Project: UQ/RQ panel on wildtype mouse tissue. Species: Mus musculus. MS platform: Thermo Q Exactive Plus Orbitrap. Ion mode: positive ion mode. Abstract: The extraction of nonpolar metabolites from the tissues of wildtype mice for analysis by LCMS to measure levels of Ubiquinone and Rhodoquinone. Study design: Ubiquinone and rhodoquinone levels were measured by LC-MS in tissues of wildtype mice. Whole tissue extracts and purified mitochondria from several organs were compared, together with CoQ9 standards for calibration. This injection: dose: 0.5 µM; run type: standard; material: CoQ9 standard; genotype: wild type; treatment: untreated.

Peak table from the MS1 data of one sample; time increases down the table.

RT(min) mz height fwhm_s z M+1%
9.22 729.424 1.9e4 7 1 42
9.22 674.496 1.8e4 5 - -
9.22 782.590 1.7e4 2 - -
9.22 877.633 1.6e4 1 - -
9.22 610.600 3.6e4 3 - -
9.22 963.715 2.0e4 2 - -
9.22 950.693 2.7e4 3 - -
9.22 861.613 2.0e4 1 1 64
9.22 810.549 1.8e4 3 - -
9.22 853.717 1.8e4 2 - -
9.22 826.610 1.6e4 2 - -
9.23 635.456 2.0e4 4 - -
9.23 659.519 1.9e4 2 - -
9.23 648.477 1.7e4 5 - -
9.23 952.716 2.6e4 5 - -
9.23 644.503 2.6e4 14 - -
9.23 746.564 1.7e4 2 - -
9.23 815.635 2.2e4 1 - -
9.23 631.566 2.0e4 1 - -
9.23 688.529 2.0e4 5 - -
9.24 902.727 1.8e4 2 - -
9.24 660.498 1.7e4 10 - -
9.24 639.414 2.5e4 6 - -
9.24 737.542 2.1e4 2 - -
9.25 771.604 1.7e4 2 - -
9.25 795.612 2.1e4 2 - -
9.25 823.635 1.8e4 1 - -
9.25 788.602 1.8e4 2 - -
9.25 800.588 1.6e4 2 - -
9.25 688.522 1.8e4 1 - -
9.26 619.431 1.9e4 1 - -
9.26 810.561 1.8e4 1 - -
9.26 614.490 1.8e4 2 - -
9.27 693.476 1.9e4 1 - -
9.27 673.488 3.0e4 8 - -
9.27 967.708 2.5e4 6 - -
9.27 771.619 2.2e4 2 - -
9.27 703.418 2.1e4 2 - -
9.27 758.574 1.9e4 4 - -
9.27 781.603 1.9e4 2 - -
9.27 833.602 1.8e4 37 - -
9.27 962.732 1.8e4 6 - -
9.27 747.552 1.6e4 2 - -
9.27 843.718 2.3e4 5 - -
9.28 903.671 3.6e4 2 1 60
9.28 840.680 3.5e4 2 - -
9.28 837.597 3.0e4 2 - -
9.28 942.719 3.0e4 4 - -
9.28 955.720 2.9e4 12 1 41
9.28 859.683 2.7e4 7 - -
9.28 877.752 2.7e4 2 - -
9.28 954.727 2.6e4 4 - -
9.28 788.595 2.4e4 10 - -
9.28 645.447 2.4e4 1 1 43
9.28 815.627 2.3e4 7 - -
9.28 969.726 2.2e4 2 1 85
9.28 964.726 2.2e4 7 - -
9.28 789.599 2.1e4 5 1 45
9.28 874.806 1.8e4 1 - -
9.28 731.550 1.7e4 3 - -
9.28 659.529 1.7e4 3 - -
9.28 687.448 1.7e4 3 - -
9.28 849.611 1.7e4 1 - -
9.28 880.756 1.6e4 1 - -
9.28 776.578 1.6e4 4 - -
9.28 621.435 3.5e4 4 - -
9.28 825.587 2.6e4 5 - -
9.28 707.484 1.6e4 7 - -
9.28 810.572 1.7e4 1 - -
9.29 827.600 2.7e4 10 - -
9.29 759.560 1.9e4 1 - -
9.29 731.567 1.6e4 1 - -
9.29 821.608 1.7e4 2 - -
9.29 693.471 1.7e4 4 - -
9.29 853.721 1.6e4 3 - -
9.29 952.701 2.8e4 2 - -
9.29 948.683 2.3e4 3 - -
9.29 672.534 2.1e4 12 - -
9.29 723.507 1.9e4 35 - -
9.30 888.745 2.3e4 1 - -
9.30 635.454 1.8e4 1 - -
9.30 926.709 3.6e4 1 - -
9.30 791.559 1.7e4 5 - -
9.30 839.661 3.7e4 5 - -
9.30 945.715 3.4e4 2 - -
9.30 837.608 3.0e4 1 - -
9.30 605.418 2.7e4 13 - -
9.30 859.689 2.6e4 2 - -
9.30 877.750 2.5e4 2 1 68
9.30 965.722 2.4e4 5 - -
9.30 959.708 2.1e4 1 - -
9.30 853.613 2.1e4 3 - -
9.30 737.538 2.0e4 3 - -
9.30 614.492 1.8e4 1 - -
9.30 631.471 1.8e4 3 - -
9.30 828.627 1.8e4 4 - -
9.30 758.581 1.6e4 1 - -
9.30 743.560 1.6e4 1 - -
9.30 670.429 1.6e4 8 - -
9.30 786.585 2.1e4 1 - -
9.31 952.715 3.0e4 4 - -
9.31 930.667 2.7e4 7 - -
9.31 950.686 2.5e4 5 - -
9.31 797.620 2.4e4 1 - -
9.31 838.624 2.0e4 3 - -
9.31 767.528 1.5e4 1 - -
9.31 899.741 3.7e4 2 - -
9.31 797.571 3.0e4 2 - -
9.31 880.658 2.4e4 3 - -
9.31 827.607 2.3e4 2 - -
9.31 645.447 2.0e4 2 - -
9.31 784.600 1.8e4 5 - -
9.31 675.500 1.7e4 2 - -
9.31 971.722 1.6e4 3 - -
9.32 621.438 3.1e4 1 - -
9.32 769.601 2.3e4 2 - -
9.32 819.591 1.8e4 2 - -
9.33 757.593 2.5e4 7 - -
9.33 902.712 2.0e4 2 - -
9.33 903.671 3.6e4 1 - -
9.33 928.710 3.4e4 10 - -
9.33 959.711 2.6e4 7 1 55
9.33 965.725 2.6e4 5 - -
9.33 969.730 2.4e4 2 - -
9.33 793.580 2.4e4 4 - -
9.33 786.586 2.4e4 5 - -
9.33 774.584 2.1e4 1 - -
9.33 767.544 1.9e4 3 - -
9.33 611.603 1.8e4 14 - -
9.33 635.453 1.8e4 1 - -
9.33 874.780 1.8e4 3 - -
9.33 691.495 1.6e4 10 - -
9.33 836.592 1.6e4 2 - -
9.33 772.602 1.6e4 4 - -
9.33 758.573 1.5e4 4 - -
9.33 973.740 1.5e4 2 - -
9.34 837.602 3.4e4 5 - -
9.34 858.671 3.3e4 15 - -
9.34 840.676 3.1e4 8 - -
9.34 942.716 2.8e4 2 - -
9.34 944.722 2.7e4 6 - -
9.34 963.726 2.7e4 6 - -
9.34 888.776 2.7e4 1 - -
9.34 946.734 2.6e4 1 - -
9.34 880.647 2.6e4 1 - -
9.34 783.597 2.6e4 2 - -
9.34 809.570 2.3e4 1 - -
9.34 853.629 2.3e4 2 - -
9.34 757.583 2.3e4 2 - -
9.34 814.626 2.2e4 1 - -
9.34 821.607 2.2e4 2 - -
9.34 843.719 2.2e4 5 - -
9.34 614.813 2.1e4 2 - -
9.34 645.458 2.0e4 1 - -
9.34 812.625 1.8e4 1 - -
9.34 659.530 1.8e4 5 - -
9.34 747.538 1.7e4 6 - -
9.34 878.749 1.6e4 1 - -
9.34 853.720 1.6e4 4 - -
9.34 830.641 1.6e4 4 - -
9.34 900.671 1.8e4 2 - -
9.34 746.573 1.6e4 2 - -
9.35 952.702 2.6e4 2 - -
9.35 838.611 1.9e4 4 - -
9.35 732.556 1.7e4 1 - -
9.35 839.651 3.2e4 1 - -
9.35 835.578 3.1e4 4 - -
9.35 649.447 3.1e4 14 - -
9.35 954.736 2.7e4 6 - -
9.35 809.576 2.6e4 2 - -
9.35 639.415 2.4e4 27 - -
9.35 774.578 2.3e4 11 - -
9.35 946.717 2.2e4 1 - -
9.35 902.722 2.2e4 2 - -
9.35 638.604 2.2e4 9 1 37
9.35 687.438 1.7e4 1 - -
9.35 971.734 1.7e4 3 - -
9.35 904.659 1.8e4 1 - -
9.35 614.486 1.7e4 5 - -
9.35 950.686 2.5e4 3 - -
9.36 693.479 2.1e4 3 1 47
9.36 648.477 1.9e4 5 - -
9.36 631.469 1.6e4 3 - -
9.36 797.627 2.6e4 2 - -
9.36 819.592 2.0e4 1 - -
9.36 903.646 3.2e4 1 - -
9.36 812.607 2.2e4 1 - -
9.36 688.525 1.8e4 2 - -
9.37 752.508 2.4e4 7 - -
9.37 853.607 2.1e4 1 - -
9.37 830.643 1.6e4 5 - -
9.37 903.671 2.9e4 1 - -
9.37 877.750 2.5e4 4 - -
9.37 955.714 2.4e4 3 - -
9.37 957.708 2.3e4 9 - -
9.37 821.613 2.2e4 4 - -
9.37 835.590 2.1e4 2 - -
9.37 769.589 1.9e4 2 - -
9.37 969.721 1.9e4 5 - -
9.37 900.693 1.9e4 4 - -
9.37 687.444 1.8e4 4 - -
9.37 767.536 1.8e4 2 - -
9.37 946.736 1.8e4 2 - -
9.37 964.729 1.6e4 1 - -
9.38 771.604 2.1e4 7 1 67
9.38 847.625 2.1e4 8 - -
9.38 849.632 2.1e4 2 - -
9.38 829.616 2.0e4 6 - -
9.38 800.577 1.8e4 2 - -
9.38 948.692 1.7e4 2 - -
9.38 797.554 2.5e4 1 - -
9.39 786.581 1.9e4 2 - -
9.39 861.618 2.3e4 5 - -
9.39 942.709 2.3e4 1 - -
9.39 904.676 2.1e4 3 - -
9.39 961.703 2.1e4 2 - -
9.39 755.566 1.7e4 2 - -
9.39 845.616 1.7e4 4 - -
9.39 970.730 1.7e4 11 - -
9.39 819.600 2.5e4 5 - -
9.39 775.568 2.4e4 2 - -
9.39 793.575 2.0e4 2 - -
9.39 659.518 1.7e4 4 - -
9.39 660.497 1.7e4 28 - -
9.39 781.596 1.7e4 2 1 69
9.40 879.626 3.8e4 1 - -
9.40 673.481 2.3e4 1 - -
9.40 957.699 1.8e4 2 - -
9.40 751.524 1.7e4 3 - -
9.40 731.556 1.6e4 3 - -
9.40 901.663 2.0e4 1 - -
9.40 757.595 1.8e4 2 - -
9.40 810.551 1.8e4 2 - -
9.40 877.739 1.9e4 1 - -
9.40 904.762 1.6e4 2 - -
9.40 888.757 2.6e4 3 - -
9.40 716.552 1.7e4 10 - -
9.40 853.618 1.7e4 4 - -
9.41 785.570 3.4e4 3 - -
9.41 890.689 3.5e4 2 - -
9.41 839.665 3.3e4 5 - -
9.41 837.615 2.6e4 1 - -
9.41 946.729 2.5e4 7 - -
9.41 930.666 2.5e4 4 - -
9.41 849.628 1.9e4 1 - -
9.41 631.564 1.9e4 3 - -
9.41 781.581 1.7e4 1 - -
9.41 859.680 2.5e4 5 - -
9.41 880.660 2.5e4 5 - -
9.41 649.452 2.4e4 4 - -
9.41 774.572 2.3e4 1 - -
9.41 812.606 1.7e4 3 - -
9.41 826.596 1.6e4 3 - -
9.41 644.504 2.6e4 9 - -
9.41 645.453 2.3e4 5 - -
9.42 797.574 2.3e4 1 - -
9.42 672.528 2.1e4 2 - -
9.42 859.696 1.9e4 1 - -
9.42 971.723 1.6e4 1 - -
9.42 903.672 3.1e4 3 - -
9.42 942.724 2.7e4 7 - -
9.42 950.689 2.5e4 1 - -
9.42 835.585 2.3e4 3 - -
9.42 757.586 2.1e4 2 - -
9.42 793.573 2.0e4 3 - -
9.42 688.530 1.9e4 18 - -
9.42 732.550 1.8e4 4 - -
9.42 838.607 1.7e4 2 - -
9.42 901.676 2.3e4 1 - -
9.42 825.580 2.2e4 3 - -
9.42 827.593 2.1e4 2 - -
9.42 673.495 1.8e4 1 - -
9.42 789.600 1.7e4 7 - -
9.42 755.581 1.6e4 1 - -
9.42 811.572 2.9e4 3 - -
9.42 614.487 1.8e4 2 - -
9.43 809.569 2.3e4 2 - -
9.43 605.417 2.2e4 5 - -
9.43 843.695 1.7e4 1 - -
9.43 730.564 1.7e4 7 - -
9.43 814.621 2.3e4 3 - -
9.43 755.564 2.2e4 1 - -
9.43 783.612 2.2e4 1 - -
9.43 954.722 2.1e4 1 - -
9.43 900.684 1.8e4 2 - -
9.43 838.627 1.6e4 1 - -
9.44 853.716 1.8e4 2 - -
9.45 901.695 1.9e4 3 1 76
9.45 737.539 2.2e4 2 - -
9.45 751.518 1.7e4 1 - -
9.45 672.536 1.9e4 4 - -
9.45 614.490 1.7e4 1 - -
9.45 771.620 1.7e4 1 - -
9.46 903.645 3.4e4 2 - -
9.46 839.657 3.0e4 2 - -
9.46 945.714 2.9e4 3 - -
9.46 821.612 1.9e4 1 - -
9.46 930.681 1.7e4 1 - -
9.46 861.614 1.7e4 2 - -
9.47 635.457 1.8e4 1 - -
9.47 901.678 3.3e4 3 - -
9.47 797.567 3.0e4 1 - -
9.47 856.650 2.8e4 2 - -
9.47 946.721 2.6e4 3 - -
9.47 788.597 2.5e4 3 - -
9.47 793.579 2.5e4 1 - -
9.47 821.618 2.5e4 2 - -
9.47 957.703 2.4e4 7 - -
9.47 853.602 2.4e4 2 - -
9.47 812.604 2.3e4 3 - -
9.47 810.556 2.1e4 2 - -
9.47 828.625 2.0e4 1 - -
9.47 648.477 2.0e4 2 - -
9.47 800.576 2.0e4 1 - -
9.47 737.544 1.8e4 1 - -
9.47 630.481 1.6e4 12 - -
9.47 731.556 1.6e4 1 - -
9.47 968.716 1.6e4 4 - -
9.48 947.697 3.2e4 7 - -
9.48 842.699 3.0e4 9 - -
9.48 963.724 2.7e4 14 - -
9.48 930.668 2.4e4 3 - -
9.48 969.734 2.3e4 1 1 55
9.48 815.633 2.1e4 2 1 58
9.48 631.562 2.0e4 3 - -
9.48 835.574 2.3e4 2 - -
9.48 814.643 2.3e4 2 - -
9.48 961.724 1.9e4 3 1 85
9.48 781.598 1.7e4 1 - -
9.48 776.580 1.7e4 9 - -
9.48 877.754 2.4e4 1 - -
9.48 942.717 3.2e4 1 - -
9.48 673.487 3.0e4 3 - -
9.48 880.662 2.7e4 4 - -
9.48 843.721 2.7e4 3 - -
9.48 786.590 2.6e4 2 - -
9.48 967.711 2.5e4 9 - -
9.48 847.623 2.3e4 2 - -
9.48 605.419 2.3e4 10 - -
9.48 845.620 2.1e4 4 1 69
9.48 814.629 2.0e4 2 - -
9.48 853.720 1.8e4 4 - -
9.48 800.590 1.7e4 1 - -
9.48 687.444 1.7e4 5 - -
9.48 733.544 1.7e4 14 - -
9.48 693.469 1.7e4 8 - -
9.48 731.549 1.6e4 4 - -
9.49 769.600 2.4e4 9 - -
9.49 853.630 2.0e4 1 - -
9.49 852.735 1.8e4 2 - -
9.49 645.445 1.8e4 1 - -
9.49 732.554 1.7e4 6 - -
9.49 810.574 1.7e4 2 - -
9.49 642.513 1.8e4 29 - -
9.49 777.574 1.6e4 7 - -
9.50 945.726 3.6e4 5 - -
9.50 621.435 3.4e4 21 - -
9.50 947.685 3.3e4 1 - -
9.50 827.605 3.2e4 6 - -
9.50 944.721 3.1e4 9 - -
9.50 825.579 3.0e4 3 - -
9.50 942.732 2.9e4 1 - -
9.50 952.720 2.8e4 1 - -
9.50 864.646 2.8e4 13 - -
9.50 969.724 2.6e4 3 - -
9.50 788.590 2.4e4 2 - -
9.50 829.620 2.3e4 8 - -
9.50 835.595 2.0e4 1 - -
9.50 631.469 1.8e4 2 - -
9.50 784.609 1.8e4 1 - -
9.50 741.577 1.8e4 2 - -
9.50 862.752 1.6e4 3 - -
9.50 960.726 1.6e4 2 - -
9.50 817.593 1.6e4 4 - -
9.50 955.723 2.4e4 3 1 60
9.50 802.596 2.3e4 16 - -
9.50 645.456 2.2e4 2 1 51
9.50 847.631 2.2e4 3 - -
9.50 864.635 2.0e4 2 - -
9.50 729.424 2.0e4 13 - -
9.50 971.730 1.9e4 2 - -
9.50 849.626 1.8e4 3 - -
9.50 672.535 2.0e4 1 - -
9.50 812.626 1.6e4 1 - -
9.50 878.750 2.0e4 3 - -
9.50 821.609 1.9e4 2 - -
9.50 786.593 1.8e4 1 - -
9.50 792.593 1.7e4 3 - -
9.51 810.554 2.0e4 2 - -
9.51 635.455 1.7e4 1 - -
9.51 858.672 3.7e4 7 - -
9.51 757.589 2.9e4 12 - -
9.51 950.687 2.7e4 6 - -
9.51 815.630 2.6e4 2 - -
9.51 714.746 2.2e4 11 - -
9.51 703.401 2.2e4 3 - -
9.51 759.564 2.2e4 3 - -
9.51 800.574 2.1e4 2 - -
9.51 659.532 2.1e4 3 - -
9.51 760.575 2.1e4 24 - -
